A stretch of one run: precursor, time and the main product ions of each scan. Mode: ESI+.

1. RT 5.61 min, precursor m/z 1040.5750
ms2 = [(73.025,5),(87.040,14),(89.056,50),(102.062,14),(113.054,7),(117.085,9),(124.074,20),(131.064,10),(133.079,100),(134.082,5),(144.069,12),(146.087,18),(155.091,11),(166.082,11),(168.098,9),(175.087,11),(177.103,54),(188.094,8),(190.110,5),(199.115,7),(210.105,6),(221.126,18),(232.117,5),(265.150,7),(485.300,5),(565.255,19),(566.258,9),(567.267,8)]

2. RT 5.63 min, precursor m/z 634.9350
ms2 = [(73.026,21),(80.052,17),(87.041,16),(89.057,69),(90.060,3),(102.064,42),(111.069,4),(113.056,4),(115.071,3),(117.087,6),(124.076,43),(131.066,7),(133.081,100),(134.085,6),(144.072,7),(146.089,21),(155.094,10),(159.097,3),(166.084,5),(168.101,6),(175.090,5),(177.106,45),(178.110,4),(188.097,3),(190.113,3),(221.131,9),(393.196,2),(525.269,2)]

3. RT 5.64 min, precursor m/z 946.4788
ms2 = [(87.042,2),(89.057,8),(102.064,3),(124.077,4),(133.081,16),(144.072,3),(146.088,3),(166.084,3),(177.106,9),(221.132,3),(339.257,8),(357.267,100),(358.271,26),(359.274,3),(375.276,7)]

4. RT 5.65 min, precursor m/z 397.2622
ms2 = [(81.069,2),(93.068,3),(99.040,1),(109.099,2),(119.084,2),(121.100,3),(123.038,2),(123.079,5),(124.077,2),(125.058,2),(131.083,1),(133.093,1),(135.114,2),(147.113,2),(149.130,4),(153.088,1),(161.128,2),(163.108,2),(175.146,2),(195.133,3),(215.175,2),(243.209,3),(274.142,3),(321.254,2),(339.261,3),(357.273,11),(358.282,2),(397.264,100)]

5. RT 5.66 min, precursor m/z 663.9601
ms2 = [(73.028,19),(80.054,14),(87.043,14),(89.058,68),(102.066,34),(111.071,4),(113.058,5),(115.073,3),(117.089,6),(124.078,38),(131.068,8),(133.083,100),(134.087,7),(144.074,16),(146.091,22),(155.096,10),(166.087,14),(168.104,8),(175.092,5),(177.109,55),(178.112,5),(188.100,7),(190.116,4),(210.112,5),(221.134,12),(265.159,4),(393.203,4),(525.280,3)]

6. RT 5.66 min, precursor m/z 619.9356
ms2 = [(73.027,20),(80.054,15),(87.043,18),(89.059,66),(90.062,4),(102.066,37),(113.058,4),(115.074,4),(117.089,5),(124.078,42),(131.068,7),(133.083,100),(134.087,6),(144.074,16),(146.091,21),(155.096,9),(159.098,4),(166.087,11),(168.104,8),(175.092,5),(177.109,48),(178.112,4),(188.099,6),(190.117,4),(221.134,10),(393.201,4),(539.996,5),(569.301,4)]

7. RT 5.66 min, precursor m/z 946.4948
ms2 = [(87.043,3),(89.058,10),(102.066,4),(117.089,2),(124.079,5),(131.067,2),(133.083,23),(144.074,4),(146.092,4),(155.097,2),(166.087,4),(168.104,2),(175.094,2),(177.109,11),(188.099,3),(195.134,2),(221.135,4),(339.263,9),(340.263,2),(357.272,100),(358.276,25),(359.279,4),(375.282,8)]

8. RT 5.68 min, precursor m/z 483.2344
ms2 = [(73.025,3),(87.041,3),(89.056,9),(97.061,2),(102.064,3),(103.035,4),(113.055,3),(123.038,3),(123.077,2),(124.076,3),(133.081,6),(162.106,100),(163.110,12),(177.106,5),(181.077,2),(196.077,2),(340.146,3),(424.162,11),(425.165,2)]

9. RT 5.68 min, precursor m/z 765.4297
ms2 = [(73.026,7),(80.052,9),(87.041,10),(89.057,49),(102.064,22),(111.068,3),(113.055,5),(117.087,7),(124.076,34),(131.065,8),(133.081,100),(134.084,7),(144.072,15),(146.089,19),(155.093,9),(159.096,3),(166.083,19),(168.101,9),(175.090,5),(177.105,58),(178.108,6),(188.097,12),(199.117,6),(210.108,5),(221.130,18),(232.120,6),(254.133,4),(265.153,6)]

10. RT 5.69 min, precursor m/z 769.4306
ms2 = [(73.026,10),(80.052,7),(87.041,18),(89.057,55),(102.064,25),(113.056,6),(117.087,9),(124.076,34),(131.065,9),(133.081,100),(134.084,8),(144.072,20),(146.088,18),(155.093,12),(159.097,5),(166.084,17),(168.102,8),(175.089,5),(177.105,59),(188.096,12),(190.113,6),(199.088,4),(199.118,7),(210.109,9),(221.130,17),(232.120,6),(265.151,4),(309.180,4)]

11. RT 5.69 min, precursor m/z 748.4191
ms2 = [(73.026,10),(80.052,10),(87.041,14),(89.057,53),(102.064,27),(113.056,6),(117.087,7),(124.076,33),(131.065,8),(133.081,100),(134.084,6),(144.072,15),(146.088,26),(155.094,12),(166.083,15),(168.101,10),(175.089,6),(177.105,54),(178.109,6),(188.096,15),(190.113,5),(199.118,4),(210.107,8),(221.130,17),(232.121,7),(254.133,5),(265.153,5),(745.389,4)]

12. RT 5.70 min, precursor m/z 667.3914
ms2 = [(73.028,17),(80.054,15),(87.043,20),(89.058,70),(101.058,4),(102.066,36),(113.058,5),(115.073,5),(117.089,5),(124.079,37),(131.068,7),(133.084,100),(134.087,7),(144.074,14),(146.091,20),(155.097,9),(159.099,4),(166.087,14),(168.105,9),(175.093,6),(177.109,52),(178.113,4),(188.100,8),(190.117,6),(210.113,6),(221.135,13),(437.228,4),(613.331,4)]

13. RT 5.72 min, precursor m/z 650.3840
ms2 = [(73.028,11),(80.053,11),(87.043,16),(89.059,65),(102.066,35),(111.072,4),(115.074,4),(117.089,5),(124.079,34),(131.067,7),(133.084,100),(134.087,6),(144.075,16),(146.092,18),(155.096,9),(159.098,3),(166.087,14),(168.105,8),(175.092,5),(177.109,48),(178.112,6),(188.099,9),(210.113,5),(221.135,13),(232.125,4),(481.255,4),(525.279,4),(613.332,4)]

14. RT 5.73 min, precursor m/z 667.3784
ms2 = [(73.026,15),(80.052,17),(87.041,16),(89.057,72),(102.064,38),(113.056,6),(115.071,6),(117.085,5),(124.076,43),(131.065,7),(133.081,100),(134.085,8),(144.071,19),(146.088,20),(155.093,10),(166.083,15),(168.101,10),(175.089,6),(177.105,57),(178.109,5),(188.097,9),(190.113,5),(199.118,5),(210.108,5),(221.130,16),(232.120,5),(437.218,5),(657.344,4)]

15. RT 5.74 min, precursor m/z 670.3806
ms2 = [(73.026,13),(80.051,13),(87.041,20),(89.057,63),(102.064,35),(113.055,6),(124.076,41),(131.065,9),(133.081,100),(134.085,7),(144.071,20),(146.088,25),(155.093,8),(166.084,19),(168.100,8),(175.089,6),(177.105,56),(178.109,5),(188.096,10),(190.113,5),(199.117,6),(210.109,7),(221.130,14),(232.120,5),(265.154,5),(481.244,5),(525.267,5),(657.341,6)]

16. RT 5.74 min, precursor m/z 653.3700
ms2 = [(73.026,15),(80.052,13),(87.041,13),(89.057,61),(102.064,30),(117.087,6),(124.076,36),(131.065,7),(133.081,100),(134.084,5),(144.071,19),(146.088,22),(155.093,11),(166.083,14),(168.100,9),(175.089,4),(177.106,54),(178.109,5),(188.096,10),(190.112,6),(210.108,5),(221.130,15),(265.155,4),(437.220,5),(481.246,4),(525.270,5),(569.290,4),(613.317,5)]

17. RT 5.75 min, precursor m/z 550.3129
ms2 = [(73.026,30),(80.051,22),(87.041,14),(89.057,76),(102.064,43),(111.071,7),(115.071,9),(124.076,34),(131.064,9),(133.081,100),(134.086,8),(137.056,10),(144.071,18),(146.088,17),(166.083,10),(168.101,8),(177.106,40),(180.096,33),(181.098,6),(221.130,12),(303.158,8),(393.195,7),(395.213,8),(413.220,14),(437.217,8),(493.174,8),(511.183,11),(529.189,9)]

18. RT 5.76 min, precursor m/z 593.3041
ms2 = [(73.025,10),(80.051,6),(87.040,6),(89.056,25),(102.062,13),(115.070,5),(117.085,2),(124.073,18),(133.079,29),(134.083,2),(144.069,3),(146.086,6),(155.091,2),(166.080,3),(168.098,2),(177.103,13),(180.093,100),(181.096,12),(221.127,3),(303.155,50),(304.158,10),(343.148,16),(344.155,11),(468.225,9),(469.229,3)]

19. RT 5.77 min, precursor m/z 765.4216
ms2 = [(73.025,11),(80.051,11),(87.040,16),(89.055,59),(102.063,32),(113.054,6),(115.070,10),(117.085,9),(124.074,41),(131.064,9),(133.079,100),(134.083,7),(144.070,15),(146.086,26),(155.091,13),(166.082,15),(168.099,12),(175.087,7),(177.103,60),(178.106,5),(188.094,10),(190.110,7),(199.115,5),(210.106,7),(221.127,16),(232.117,4),(265.151,5),(437.211,3)]

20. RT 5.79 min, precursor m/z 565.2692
ms2 = [(73.027,15),(80.053,13),(87.042,8),(89.058,40),(102.066,22),(115.073,4),(124.078,21),(133.083,54),(134.087,4),(144.074,6),(146.091,8),(147.113,4),(155.096,4),(166.086,5),(173.128,9),(175.145,9),(177.108,23),(187.142,4),(189.160,5),(217.153,5),(235.162,5),(263.159,4),(421.303,6),(467.306,11),(485.315,14),(486.319,5),(519.267,4),(565.269,100)]

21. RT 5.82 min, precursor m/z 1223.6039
ms2 = [(303.169,2),(347.127,3),(365.139,3),(452.184,2),(506.195,2),(508.211,8),(509.214,2),(615.314,4),(617.290,7),(631.278,100),(632.282,39),(633.285,10),(637.296,12),(1223.602,44)]

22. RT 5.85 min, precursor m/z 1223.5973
ms2 = [(87.044,2),(89.060,5),(102.067,2),(115.074,2),(124.079,3),(133.085,13),(146.093,3),(157.082,2),(177.111,9),(221.140,3),(303.167,7),(313.152,3),(347.128,3),(348.122,2),(365.137,3),(452.179,3),(508.209,8),(593.320,3),(615.315,10),(617.287,6),(631.276,100),(632.281,38),(633.280,9),(635.262,2),(637.294,12),(1223.596,36)]

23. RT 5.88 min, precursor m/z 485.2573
ms2 = [(73.027,17),(89.057,16),(97.063,15),(99.042,11),(102.065,13),(107.083,10),(109.062,10),(121.059,11),(123.038,26),(123.077,14),(124.078,23),(133.086,14),(137.056,23),(161.128,11),(162.110,100),(165.086,17),(166.084,15),(179.097,10),(181.077,14),(197.072,18),(209.072,19),(223.091,26),(237.102,12),(267.114,15),(283.111,16),(413.302,10),(426.187,10),(483.236,14)]

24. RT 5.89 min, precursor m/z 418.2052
ms2 = [(105.067,2),(123.076,2),(130.063,100),(131.066,9),(133.099,2),(145.099,2),(152.067,4),(159.116,2),(174.087,3),(229.129,35),(230.137,4),(243.146,2),(271.138,3),(273.155,6),(274.156,2),(285.120,3),(289.150,67),(290.153,10),(301.149,28),(302.151,5),(415.295,2)]

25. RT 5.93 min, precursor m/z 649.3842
ms2 = [(73.029,19),(80.055,12),(87.044,12),(89.060,68),(102.067,34),(113.061,6),(115.075,10),(117.090,6),(123.041,6),(124.080,33),(129.091,52),(131.069,7),(133.085,100),(134.088,6),(144.076,24),(146.093,17),(149.059,9),(155.099,8),(166.088,23),(168.106,10),(177.111,56),(178.113,6),(188.101,10),(210.116,7),(221.138,13),(265.160,5),(301.152,12),(613.335,5)]

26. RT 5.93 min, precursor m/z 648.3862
ms2 = [(73.029,21),(80.054,14),(87.044,15),(89.060,64),(90.062,5),(102.067,34),(113.060,6),(115.075,11),(117.090,6),(124.080,44),(129.090,52),(131.069,6),(133.085,100),(134.088,5),(144.076,25),(146.093,18),(149.059,9),(155.098,9),(166.088,30),(168.106,8),(175.096,5),(177.111,47),(188.102,11),(210.116,8),(221.138,13),(232.127,7),(301.154,17),(437.232,6)]

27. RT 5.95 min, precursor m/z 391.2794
ms2 = [(95.085,25),(105.069,22),(107.084,38),(119.084,37),(121.099,32),(133.100,46),(135.116,31),(145.099,45),(147.115,77),(149.130,37),(159.115,54),(161.131,76),(173.130,26),(175.146,27),(185.131,25),(187.145,28),(199.145,52),(201.161,51),(213.161,42),(215.176,76),(227.176,23),(309.254,86),(319.237,28),(327.265,83),(337.249,59),(355.259,100),(356.263,30),(373.268,25)]

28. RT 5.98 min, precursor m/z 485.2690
ms2 = [(97.066,11),(113.060,9),(123.043,13),(123.081,6),(124.084,7),(129.090,7),(137.056,12),(151.113,10),(159.117,11),(162.113,100),(163.114,7),(175.149,9),(179.104,7),(181.083,18),(193.084,10),(197.078,15),(209.079,25),(221.080,7),(237.112,7),(251.124,8),(289.156,13),(317.210,8),(325.162,8),(413.307,52),(414.310,15),(426.196,14),(443.317,9),(471.315,14)]

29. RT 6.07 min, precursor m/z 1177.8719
ms2 = [(99.045,2),(155.070,2),(229.194,2),(339.266,7),(340.262,2),(357.276,100),(358.279,31),(359.284,6),(375.283,29),(376.286,5),(749.558,3)]

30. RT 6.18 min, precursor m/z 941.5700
ms2 = [(355.261,2),(373.272,4),(391.282,3),(453.333,10),(454.337,3),(471.341,5),(551.299,100),(552.302,30),(553.300,9)]

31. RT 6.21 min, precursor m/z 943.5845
ms2 = [(309.258,2),(355.260,4),(373.270,7),(374.274,2),(391.280,2),(453.332,9),(454.334,3),(471.341,4),(551.298,100),(552.300,35),(553.299,12)]

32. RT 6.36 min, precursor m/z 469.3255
ms2 = [(95.084,7),(109.064,6),(121.100,13),(123.041,10),(133.099,10),(135.114,8),(147.118,6),(175.146,7),(187.147,8),(189.163,16),(209.078,9),(215.140,10),(217.154,13),(223.090,6),(233.153,7),(235.167,16),(237.106,7),(251.122,7),(289.175,6),(299.196,6),(405.315,9),(423.322,6),(433.306,14),(439.318,16),(440.318,8),(451.317,66),(452.318,26),(469.325,100)]

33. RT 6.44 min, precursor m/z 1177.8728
ms2 = [(339.265,11),(340.268,3),(357.276,100),(358.279,47),(359.282,6),(375.286,31),(376.289,8),(393.296,4),(767.573,5),(768.577,3),(785.584,25),(786.588,14),(787.591,4)]

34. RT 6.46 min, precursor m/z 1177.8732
ms2 = [(339.265,6),(357.276,100),(358.279,28),(359.282,3),(375.286,18),(376.289,5),(767.574,3),(785.584,12),(786.588,7)]

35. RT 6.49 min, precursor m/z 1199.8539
ms2 = [(357.277,2),(413.263,17),(414.264,4),(415.278,100),(416.282,24),(417.286,3),(433.289,16),(434.291,4),(807.566,18),(808.569,11),(809.569,2)]

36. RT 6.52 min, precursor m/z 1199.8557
ms2 = [(413.263,9),(414.265,3),(415.278,100),(416.281,25),(417.285,4),(433.289,19),(434.291,4),(807.566,21),(808.566,12),(809.569,2)]

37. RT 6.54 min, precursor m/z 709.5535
ms2 = [(89.059,11),(97.065,6),(101.059,6),(111.115,6),(121.101,7),(123.040,10),(123.081,6),(124.080,7),(133.084,21),(135.116,7),(137.056,7),(149.059,28),(149.132,6),(161.132,7),(177.113,8),(183.136,7),(197.077,9),(209.076,8),(243.206,6),(245.225,20),(263.236,27),(281.245,38),(282.248,12),(299.256,17),(329.155,7),(339.261,8),(357.274,100),(358.281,24)]

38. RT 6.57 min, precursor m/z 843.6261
ms2 = [(89.059,3),(97.065,5),(123.040,3),(123.080,2),(133.085,4),(165.092,2),(177.111,3),(181.078,5),(193.082,3),(195.101,3),(209.076,4),(237.108,3),(289.215,2),(329.155,2),(339.266,3),(357.275,15),(358.282,3),(365.318,2),(383.331,3),(397.306,100),(398.309,26),(399.310,4),(413.301,9),(415.317,75),(416.318,18),(417.327,3),(453.204,3),(455.221,4)]

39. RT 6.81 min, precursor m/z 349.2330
ms2 = [(93.069,3),(95.086,7),(109.061,3),(111.045,2),(117.073,2),(119.087,2),(121.101,3),(123.039,5),(123.079,10),(123.115,3),(137.096,11),(157.100,3),(163.069,3),(164.084,2),(165.089,100),(166.094,11),(169.017,2),(181.053,2),(181.082,3),(193.081,2),(203.106,4),(205.122,3),(235.129,2),(293.137,7),(295.151,2),(347.141,4),(347.178,2),(349.232,9)]

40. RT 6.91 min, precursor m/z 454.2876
ms2 = [(98.980,14),(107.083,10),(121.061,10),(121.097,14),(123.039,23),(123.080,16),(137.057,14),(153.051,8),(155.009,18),(157.016,8),(163.072,15),(175.026,11),(179.103,12),(181.084,8),(195.099,12),(197.077,10),(209.075,14),(223.093,8),(237.112,7),(245.066,7),(251.125,13),(255.116,10),(267.118,16),(277.181,7),(282.276,12),(295.155,11),(313.272,100),(314.274,30)]

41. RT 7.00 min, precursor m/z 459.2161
ms2 = [(97.066,10),(107.084,11),(109.099,11),(111.044,17),(115.074,18),(123.040,23),(123.079,13),(123.117,15),(135.116,26),(137.058,24),(139.004,11),(149.094,19),(163.148,10),(165.090,31),(177.090,9),(181.083,18),(183.059,9),(193.080,11),(197.076,28),(211.095,10),(231.174,10),(237.110,14),(245.190,13),(251.125,10),(255.120,19),(269.136,14),(271.115,11),(457.364,100)]

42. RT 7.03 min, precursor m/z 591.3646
ms2 = [(97.064,4),(123.040,9),(123.080,4),(124.079,3),(133.085,5),(137.056,4),(157.018,3),(180.102,12),(181.083,3),(193.085,4),(195.097,2),(197.075,3),(209.077,3),(211.091,2),(237.109,2),(255.116,3),(271.112,2),(299.137,23),(300.141,5),(301.150,5),(303.167,4),(329.154,2),(464.214,4),(465.217,3),(533.358,8),(534.362,2),(589.321,3),(591.367,100)]

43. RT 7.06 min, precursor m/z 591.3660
ms2 = [(89.061,6),(97.064,7),(123.040,11),(123.080,6),(124.078,6),(133.086,12),(137.057,9),(166.088,5),(177.113,4),(180.101,50),(181.084,5),(197.078,6),(209.076,4),(297.124,4),(299.137,25),(300.139,6),(301.153,100),(302.156,16),(303.167,26),(304.172,7),(311.148,5),(329.155,6),(464.216,7),(465.228,5),(466.232,15),(467.236,5),(533.364,6),(591.368,72)]

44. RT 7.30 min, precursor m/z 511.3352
ms2 = [(123.041,33),(123.081,17),(137.056,11),(177.088,9),(179.069,14),(181.082,20),(193.081,10),(209.076,32),(221.113,13),(223.092,15),(235.130,15),(237.107,18),(251.124,16),(253.102,12),(265.138,16),(267.115,26),(281.134,9),(283.116,12),(425.338,9),(453.336,12),(471.343,100),(472.349,32),(481.315,13),(490.319,11),(491.275,10),(499.312,10),(509.281,21),(511.335,13)]

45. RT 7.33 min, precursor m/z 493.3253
ms2 = [(89.059,9),(95.086,12),(97.064,15),(99.043,9),(113.058,9),(123.040,10),(123.079,22),(159.114,9),(179.070,15),(181.082,23),(191.104,12),(193.082,14),(197.075,12),(209.078,21),(237.104,14),(238.107,9),(251.129,9),(253.105,11),(263.125,10),(267.120,11),(277.142,10),(279.155,12),(307.149,14),(327.142,9),(490.307,28),(490.807,18),(491.326,19),(493.325,100)]

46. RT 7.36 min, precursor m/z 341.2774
ms2 = [(91.056,23),(95.085,29),(107.085,35),(109.101,45),(119.084,27),(121.100,28),(123.041,20),(131.086,31),(133.100,45),(135.116,52),(145.099,46),(147.116,43),(149.131,25),(157.100,24),(159.116,55),(161.132,35),(163.148,27),(185.131,25),(187.146,43),(189.162,36),(199.144,29),(201.164,26),(209.075,36),(213.161,52),(215.177,21),(241.195,25),(323.272,100),(324.276,19)]

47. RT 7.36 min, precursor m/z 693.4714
ms2 = [(89.059,3),(97.065,3),(113.059,3),(121.062,2),(123.040,7),(123.080,4),(124.081,3),(133.083,3),(137.056,3),(169.083,3),(177.110,3),(179.065,3),(193.083,3),(197.078,5),(209.078,3),(211.095,2),(221.111,2),(223.090,3),(237.108,3),(253.103,2),(267.123,2),(271.117,2),(283.114,2),(329.155,3),(357.150,3),(403.199,2),(691.435,2),(693.472,100)]

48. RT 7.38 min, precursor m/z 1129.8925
ms2 = [(149.132,3),(163.147,3),(169.121,3),(177.162,3),(191.178,2),(195.137,3),(209.152,2),(223.168,2),(245.225,2),(249.184,3),(263.199,3),(323.271,5),(341.282,14),(342.285,3),(359.292,100),(360.296,26),(361.298,3)]

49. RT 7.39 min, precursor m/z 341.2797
ms2 = [(105.068,20),(107.087,37),(109.099,51),(119.084,21),(121.100,27),(123.081,36),(123.116,18),(131.085,30),(133.100,33),(135.115,34),(137.095,22),(139.076,19),(145.099,27),(147.115,48),(149.133,51),(157.101,21),(159.117,55),(161.133,33),(173.132,22),(185.132,19),(187.146,21),(199.147,23),(201.164,34),(209.079,23),(213.162,57),(215.178,29),(227.178,28),(323.269,100)]

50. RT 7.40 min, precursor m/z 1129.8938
ms2 = [(149.132,5),(163.149,3),(169.121,3),(177.163,3),(191.179,3),(195.137,4),(209.152,2),(223.169,4),(245.226,3),(249.183,3),(263.198,4),(323.269,4),(341.282,13),(342.287,3),(359.292,100),(360.296,26),(361.299,4)]

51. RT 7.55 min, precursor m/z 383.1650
ms2 = [(95.086,48),(97.063,33),(109.102,23),(121.061,44),(121.100,38),(123.039,100),(123.079,61),(137.057,33),(137.095,27),(139.073,32),(153.092,29),(163.076,35),(164.084,30),(179.064,38),(179.106,66),(181.078,39),(183.063,40),(193.085,27),(195.099,54),(197.078,26),(209.078,55),(237.107,30),(251.090,23),(255.119,85),(321.208,34),(339.219,68),(340.222,44),(381.184,48)]

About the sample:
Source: Homo sapiens
MS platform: maXis
Method: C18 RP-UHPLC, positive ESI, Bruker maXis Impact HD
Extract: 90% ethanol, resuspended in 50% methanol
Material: feces (swab extract)
Dataset: feeding study
Repository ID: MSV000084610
